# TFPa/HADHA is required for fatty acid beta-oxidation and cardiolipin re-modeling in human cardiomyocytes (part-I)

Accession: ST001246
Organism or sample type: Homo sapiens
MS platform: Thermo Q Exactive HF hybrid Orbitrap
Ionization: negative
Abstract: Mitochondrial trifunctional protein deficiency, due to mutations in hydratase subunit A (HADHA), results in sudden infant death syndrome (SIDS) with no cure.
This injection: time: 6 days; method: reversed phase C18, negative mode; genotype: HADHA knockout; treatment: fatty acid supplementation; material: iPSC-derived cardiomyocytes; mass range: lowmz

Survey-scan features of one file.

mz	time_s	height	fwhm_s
245.0683	642	2.9e5	8
172.9571	642	2.7e5	4
317.1605	642	2.0e5	6
299.0061	642	1.4e5	6
133.0508	642	1.2e5	5
391.4338	642	1.2e5	8
255.0726	642	3.4e5	7
248.9603	642	1.9e5	8
121.0395	642	1.8e5	6
185.0462	642	1.6e5	7
241.1078	642	1.6e5	9
407.2834	643	1.6e5	6
246.0610	643	1.6e5	4
258.0801	643	1.2e5	4
159.0657	643	2.5e5	11
186.0388	643	2.3e5	8
114.9350	643	2.2e5	5
172.9933	643	1.6e5	8
262.9761	644	8.8e5	8
212.0161	644	8.2e5	7
302.0886	644	3.9e5	11
465.3257	644	3.1e5	11
330.9635	644	2.8e5	8
239.0953	644	2.8e5	12
929.7830	644	2.5e5	3
277.0281	644	2.4e5	19
282.2520	644	2.3e5	5
391.2587	644	2.1e5	11
894.7423	644	2.1e5	5
259.1187	644	2.0e5	8
156.9898	644	1.7e5	33
437.2393	644	1.5e5	5
227.0923	644	1.4e5	4
125.0419	644	1.3e5	5
435.2239	644	1.3e5	2
262.0209	644	1.3e5	4
321.1554	644	1.3e5	8
435.3416	644	1.2e5	3
919.7545	644	3.3e5	6
187.0091	644	3.3e5	165
212.0557	644	2.4e5	5
820.6438	644	2.0e5	12
211.2296	644	1.7e5	2
453.2342	644	1.5e5	6
122.0347	645	2.1e5	24
128.0341	645	1.4e5	3
294.1794	645	2.0e5	7
341.1277	645	2.0e5	7
115.0752	645	1.5e5	2
139.0059	645	6.5e5	17
141.0521	645	4.4e5	5
285.2707	645	1.6e5	4
269.2124	645	1.6e5	2
508.3762	645	1.5e5	3
197.0478	645	1.4e5	4
391.4278	645	1.3e5	10
373.3144	645	1.3e5	6
946.7749	645	1.3e5	2
109.0395	646	2.8e5	80
215.8989	646	1.5e5	7
119.9457	647	6.2e5	7
212.0975	647	1.6e5	14
101.9325	648	6.5e5	3
212.0521	648	2.0e5	2
877.6648	648	1.2e5	2
211.2298	648	1.5e5	3
253.2170	648	1.3e5	8
891.6801	649	4.0e5	17
116.9196	649	1.7e5	7
893.6817	649	1.3e5	6
391.2592	649	1.3e5	4
114.9350	650	2.3e5	6
212.9263	650	2.3e5	3
945.7696	650	1.4e5	7
212.0192	651	8.1e5	11
211.2274	651	2.3e5	4
158.9381	651	1.9e5	6
116.9332	651	1.5e5	3
107.0238	651	1.4e5	5
156.0557	651	1.4e5	6
121.9428	651	2.7e5	16
135.0347	651	1.7e5	10
620.4644	651	1.5e5	8
311.2956	651	1.4e5	5
972.7888	651	1.3e5	3
141.0521	652	4.4e5	2
144.0267	652	2.3e5	7
134.0348	652	2.1e5	23
493.3598	652	2.0e5	14
199.1698	652	1.4e5	3
159.9853	652	1.4e5	3
533.4065	652	1.2e5	4
705.5536	652	1.5e5	6
119.9457	652	8.3e5	17
157.9697	652	1.9e5	8
971.7848	652	1.6e5	4
391.1481	652	1.3e5	6
369.1589	654	1.3e5	5
266.9630	654	1.5e5	3
273.1346	654	1.3e5	7
139.0059	655	5.6e5	3
299.0063	656	1.4e5	4
211.2272	657	1.6e5	6
212.1320	657	8.0e5	11
116.9712	657	5.0e5	50
226.9626	657	1.4e5	7
117.9274	657	1.4e5	7
391.4302	657	1.3e5	6
101.9325	658	1.1e6	11
243.9529	658	9.0e5	16
185.9105	658	2.0e5	4
1001.8069	658	1.6e5	2
240.9784	658	1.3e5	4
877.6655	658	1.2e5	2
212.0650	658	7.3e5	11
605.4468	659	1.4e5	9
212.0966	659	1.2e5	7
116.9273	659	9.0e5	6
128.0341	660	1.4e5	7
101.9325	660	1.0e6	5
114.9350	660	2.5e5	7
116.9196	661	2.7e5	12
216.9335	661	1.8e5	8
370.2439	661	1.7e5	7
220.0197	661	1.7e5	9
481.3307	661	1.2e5	4
1115.8929	661	1.2e5	4
146.0236	662	1.5e5	3
211.2257	662	1.8e5	2
332.2704	662	1.2e5	2
102.9555	663	2.3e5	21
212.0555	663	2.8e5	14
508.3761	663	1.4e5	3
132.0192	663	3.5e5	69
114.9350	664	2.0e5	6
208.3522	664	1.5e5	33
212.1295	664	8.1e5	10
208.3499	664	1.5e5	6
212.0978	664	1.4e5	14
129.9746	665	4.5e5	29
330.9635	665	1.7e5	9
159.9853	665	1.7e5	7
117.0077	665	1.5e5	3
895.7539	665	1.4e5	4
212.0932	665	3.1e5	7
921.7702	665	2.1e5	4
351.2519	665	1.9e5	6
947.7850	665	1.6e5	3
212.0523	665	1.5e5	5
259.1187	665	1.5e5	4
294.1795	666	1.7e5	6
323.2205	666	1.6e5	7
248.9603	666	1.4e5	4
437.2392	666	1.3e5	3
231.0525	666	1.3e5	4
215.0094	666	1.2e5	2
148.0506	667	1.4e5	9
212.0168	667	8.2e5	21
212.1341	667	5.1e5	3
143.9903	667	3.7e5	44
144.0267	667	2.5e5	7
391.1493	667	1.3e5	3
171.1017	668	2.1e5	11
891.6805	668	1.6e5	11
578.4174	668	1.4e5	5
934.7299	668	2.2e5	4
892.6823	668	1.5e5	4
1001.8088	668	1.3e5	3
220.9599	669	2.7e5	156
473.2820	669	1.3e5	7
403.3067	670	1.4e5	9
243.9530	671	8.3e5	12
218.0061	671	1.3e5	7
212.1301	672	8.1e5	3
212.0557	672	2.7e5	16
215.8974	672	1.5e5	37
873.7061	672	1.5e5	2
223.9844	672	1.4e5	8
317.1605	672	1.3e5	9
933.7274	673	2.9e5	31
777.5932	673	2.0e5	4
337.2361	673	1.4e5	2
311.2956	673	1.3e5	12
435.3415	673	1.2e5	3
132.0555	673	2.7e5	48
102.9555	673	2.4e5	19
166.9928	673	1.3e5	4
347.1713	673	1.3e5	3
212.0651	674	7.8e5	22
185.9105	674	1.9e5	5
391.2587	674	1.8e5	17
391.1482	674	1.2e5	6
212.0590	674	4.2e5	53
389.2913	674	1.4e5	5
305.1606	674	1.4e5	3
253.2173	674	1.2e5	2
211.2296	675	1.7e5	5
116.9333	675	1.4e5	2
935.7298	675	1.3e5	8
212.1333	675	6.5e5	3
114.9350	675	2.6e5	18
240.9784	676	1.5e5	4
116.9273	677	1.0e6	2
919.7116	677	1.6e5	10
469.2656	677	1.6e5	7
1002.8117	677	1.4e5	7
339.2000	678	2.3e5	30
134.0460	678	2.2e5	13
493.3602	678	2.2e5	3
345.1373	678	1.8e5	4
351.2519	678	1.5e5	3
305.0230	678	1.3e5	10
395.2655	678	1.3e5	3
212.1296	679	8.1e5	7
212.9270	680	2.4e5	3
211.2271	680	1.9e5	3
117.9274	680	1.4e5	12
156.9800	680	7.3e5	25
102.9307	680	3.8e5	26
220.0197	681	2.0e5	14
212.0967	681	1.7e5	5
212.1006	681	1.4e5	14
116.9273	682	1.1e6	9
394.2631	682	5.3e5	12
116.9196	682	3.4e5	11
481.3308	682	1.9e5	5
373.0105	682	1.4e5	5
160.9786	683	1.7e5	9
118.0034	683	1.3e5	2
122.0348	684	1.7e5	8
156.0557	684	1.2e5	4
134.0460	685	1.9e5	8
1001.8083	685	1.5e5	2
820.6436	686	1.7e5	3
212.0161	686	7.6e5	6
101.9796	687	1.4e5	2
244.9532	687	1.3e5	3
212.0192	687	8.0e5	13
294.1795	687	1.7e5	2
891.6798	687	1.6e5	2
101.9325	688	9.4e5	2
212.1339	689	6.2e5	4
139.0059	689	6.4e5	6
216.9335	689	2.1e5	16
118.9683	689	1.7e5	27
104.9526	689	1.2e5	2
116.9273	690	8.4e5	3
116.9196	690	2.8e5	8
185.9104	690	1.8e5	3
340.9399	690	1.5e5	4
226.9626	690	1.4e5	5
107.0238	690	1.4e5	5
407.2833	690	1.3e5	4
266.9630	690	1.2e5	5
166.9928	690	1.3e5	2
119.9458	692	7.2e5	21
223.0198	692	4.0e5	79
106.0398	692	3.5e5	25
134.0460	692	2.3e5	3
211.2267	692	2.1e5	4
705.5536	692	1.7e5	4
144.0267	692	1.5e5	3
141.0458	692	1.4e5	14
159.9853	692	1.3e5	2
508.3765	692	1.3e5	4
111.0188	692	1.2e5	11
212.1301	693	8.7e5	18
215.8965	693	1.5e5	7
391.4272	693	1.4e5	7
142.0399	693	1.4e5	6
212.1000	693	1.3e5	13
248.9604	693	1.9e5	8
212.0966	693	1.4e5	7
203.0228	693	1.3e5	6
393.2952	694	9.6e5	17
212.0651	694	9.3e5	71
166.0320	694	7.2e5	8
212.0210	694	6.4e5	3
344.9791	694	5.6e5	8
379.2794	694	4.2e5	15
226.0903	694	3.8e5	11
186.0387	694	3.2e5	6
330.9636	694	2.9e5	8
241.1078	694	2.8e5	7
577.4148	694	2.6e5	11
185.0462	694	2.3e5	5
347.1709	694	2.1e5	2
302.9691	694	1.8e5	3
185.0422	694	1.6e5	2
332.2706	694	1.5e5	2
389.2913	694	1.5e5	5
419.2289	694	1.4e5	6
361.1870	694	1.4e5	2
331.1764	694	1.3e5	6
320.9349	694	1.2e5	7
180.9722	694	1.2e5	3
258.0801	694	1.3e5	2
269.0883	695	7.4e5	7
156.9898	695	2.1e5	13
208.3531	695	1.6e5	5
199.1698	695	1.5e5	11
155.0007	696	3.1e5	151
333.1555	696	2.9e5	8
341.1278	696	2.1e5	9
129.0546	696	1.6e5	6
143.0702	696	1.5e5	4
405.2132	696	1.3e5	5
141.0222	696	1.2e5	17
212.0170	696	7.7e5	8
212.1341	696	5.6e5	4
255.0726	696	4.0e5	6
316.9845	696	2.1e5	5
157.0108	696	1.3e5	5
337.2362	696	2.2e5	8
140.9850	696	2.0e5	5
305.1606	696	2.0e5	6
407.1922	696	1.9e5	4
212.9255	696	1.8e5	4
172.9571	696	1.8e5	7
266.9631	696	1.7e5	7
104.9526	696	1.4e5	4
274.1814	696	1.3e5	3
316.1040	697	6.3e5	9
262.9762	697	6.1e5	8
141.0521	697	4.9e5	10
209.0040	697	4.3e5	98
363.2577	697	3.1e5	7
379.1977	697	2.9e5	6
277.0281	697	2.9e5	9
174.9539	697	2.8e5	9
394.2880	697	2.8e5	14
465.3257	697	2.5e5	9
323.2204	697	2.4e5	6
365.2674	697	2.3e5	10
291.0439	697	1.7e5	8
209.0666	697	1.7e5	5
115.0752	697	1.7e5	5
412.9669	697	1.7e5	7
465.2340	697	1.7e5	3
273.1345	697	1.5e5	7
435.3417	697	1.4e5	3
243.1237	697	1.3e5	4
375.2029	697	1.3e5	5
389.1814	697	1.3e5	2
349.2412	697	1.3e5	4
403.1973	697	1.2e5	6
358.9948	697	4.4e5	6
194.9879	697	3.4e5	75
102.9556	697	3.0e5	26
114.9350	697	2.7e5	10
284.9906	697	2.6e5	10
437.2395	697	2.3e5	2
159.0656	697	2.3e5	11
351.2519	697	2.3e5	6
337.3115	697	2.2e5	4
317.1605	697	2.2e5	9
256.0830	697	2.1e5	8
587.5081	697	1.9e5	2
363.2025	697	1.8e5	6
143.0200	697	1.8e5	10
395.1921	697	1.8e5	8
321.1554	697	1.7e5	6
352.2129	697	1.7e5	7
426.9823	697	1.6e5	3
373.0106	697	1.5e5	5
449.2394	697	1.4e5	3
469.2657	697	1.3e5	5
187.0968	697	1.3e5	6
215.0918	697	1.3e5	7
421.2082	697	1.2e5	5
360.1483	697	1.2e5	4
298.1300	698	4.0e5	12
405.3040	698	3.7e5	33
294.1794	698	2.5e5	3
453.2345	698	2.0e5	3
334.9504	698	1.8e5	7
185.0813	698	1.8e5	6
252.9472	698	1.7e5	6
373.1868	698	1.7e5	2
615.5393	698	1.7e5	4
345.1556	698	1.6e5	2
148.0505	698	1.5e5	4
493.2655	698	1.3e5	2
326.1874	698	1.2e5	2
240.1059	698	1.2e5	4
212.0523	698	1.5e5	4
403.3068	698	1.4e5	8
777.5940	698	1.4e5	2
211.2299	698	1.2e5	2
144.0267	699	1.6e5	6
118.0398	699	3.3e5	33
492.3622	701	8.5e5	27
139.0059	701	7.1e5	12
116.9712	701	4.8e5	53
212.0557	701	2.8e5	17
114.9351	701	2.1e5	14
605.4464	701	1.3e5	3
185.9105	703	1.8e5	7
285.2707	703	1.3e5	4
145.0506	703	1.3e5	2
